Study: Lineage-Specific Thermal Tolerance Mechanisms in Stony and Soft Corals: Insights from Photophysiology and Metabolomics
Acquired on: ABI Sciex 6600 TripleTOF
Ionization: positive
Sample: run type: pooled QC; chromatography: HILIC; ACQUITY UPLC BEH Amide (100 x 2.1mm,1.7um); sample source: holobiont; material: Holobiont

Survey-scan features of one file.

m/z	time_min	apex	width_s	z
143.038	4.64	1.3e6	27	-
98.975	4.66	1.4e7	15	-
104.112	4.66	8.3e6	8	-
263.196	4.66	1.9e6	3	-
104.115	4.66	1.5e6	10	-
104.099	4.66	1.3e6	9	-
152.071	4.66	1.0e6	3	-
179.005	4.67	1.0e7	4	1
104.110	4.67	9.1e6	8	-
182.079	4.67	4.7e6	4	-
160.100	4.67	3.4e6	3	-
142.086	4.67	3.4e6	4	-
242.087	4.67	3.0e6	4	-
258.065	4.67	2.3e6	4	-
160.104	4.67	2.2e6	5	-
104.116	4.67	1.4e6	7	-
198.053	4.67	1.0e6	3	-
98.071	4.68	3.6e6	4	-
126.077	4.68	3.2e6	3	-
104.113	4.69	3.4e6	11	-
98.096	4.69	2.0e6	5	-
86.097	4.69	1.2e6	23	-
272.197	4.70	2.3e6	3	-
398.374	4.70	1.3e6	11	-
228.079	4.72	1.1e6	5	-
115.087	4.73	4.3e6	3	-
148.097	4.74	3.6e6	7	-
405.150	4.76	2.0e6	5	1
83.060	4.77	6.5e6	5	-
126.077	4.77	4.9e6	5	-
115.087	4.78	7.2e6	5	1
177.066	4.78	3.0e6	7	-
144.066	4.78	1.6e6	7	-
125.071	4.78	1.5e6	10	-
96.044	4.78	1.0e6	9	-
221.124	4.79	4.1e6	4	1
184.058	4.79	2.3e6	8	-
220.129	4.79	1.9e6	5	-
192.123	4.79	1.1e6	7	-
204.123	4.80	3.9e6	3	-
169.061	4.80	1.3e6	3	-
156.032	4.81	1.8e6	3	-
201.123	4.82	1.6e6	4	-
218.150	4.83	1.4e6	3	-
190.107	4.84	3.5e6	3	-
199.056	4.84	2.1e6	4	-
500.245	4.85	1.3e7	3	1
242.161	4.85	2.8e6	4	-
516.222	4.85	2.6e6	5	-
200.050	4.85	2.0e6	4	-
357.142	4.87	9.1e6	10	-
160.081	4.87	7.2e6	7	-
429.154	4.87	3.2e6	5	-
413.176	4.87	3.1e6	4	-
417.154	4.88	6.3e6	7	-
659.345	4.88	2.9e6	5	-
338.160	4.89	1.5e7	5	2
242.087	4.89	1.4e7	7	1
401.177	4.89	1.4e7	6	1
258.615	4.89	1.4e7	5	2
283.114	4.89	5.4e6	5	-
260.098	4.89	5.1e6	6	-
417.704	4.89	5.1e6	5	-
576.793	4.89	3.8e6	4	-
251.625	4.89	3.3e6	3	-
276.075	4.89	1.8e6	5	-
182.074	4.89	1.7e6	7	-
258.065	4.90	1.1e7	7	-
409.716	4.90	1.0e7	4	2
102.055	4.90	8.9e6	11	-
497.249	4.90	4.7e6	5	-
796.454	4.90	3.9e6	3	-
489.260	4.90	3.5e6	3	2
142.086	4.90	3.2e6	5	-
807.439	4.90	3.2e6	3	-
79.797	4.90	1.6e6	4	-
333.202	4.91	1.3e7	4	-
560.266	4.91	4.0e6	5	1
299.091	4.91	3.3e6	8	-
303.191	4.91	2.3e6	11	-
568.805	4.91	2.0e6	5	-
82.065	4.92	1.7e6	7	-
143.036	4.92	1.5e6	21	-
160.115	4.93	6.7e6	11	-
343.174	4.94	4.9e6	10	-
160.075	4.94	4.2e6	9	-
116.107	4.94	2.8e6	14	-
355.184	4.94	2.8e6	8	-
112.076	4.95	2.6e6	13	-
125.025	4.95	1.4e6	13	-
162.104	4.96	3.9e6	8	-
196.133	4.96	2.2e6	7	-
138.066	4.96	1.4e6	8	-
290.219	4.98	1.4e6	8	-
156.113	4.99	7.1e6	5	-
174.136	4.99	2.8e6	4	-
80.050	4.99	1.6e6	13	-
115.087	5.00	1.1e7	11	-
285.144	5.00	1.4e6	9	-
110.060	5.00	1.3e6	10	-
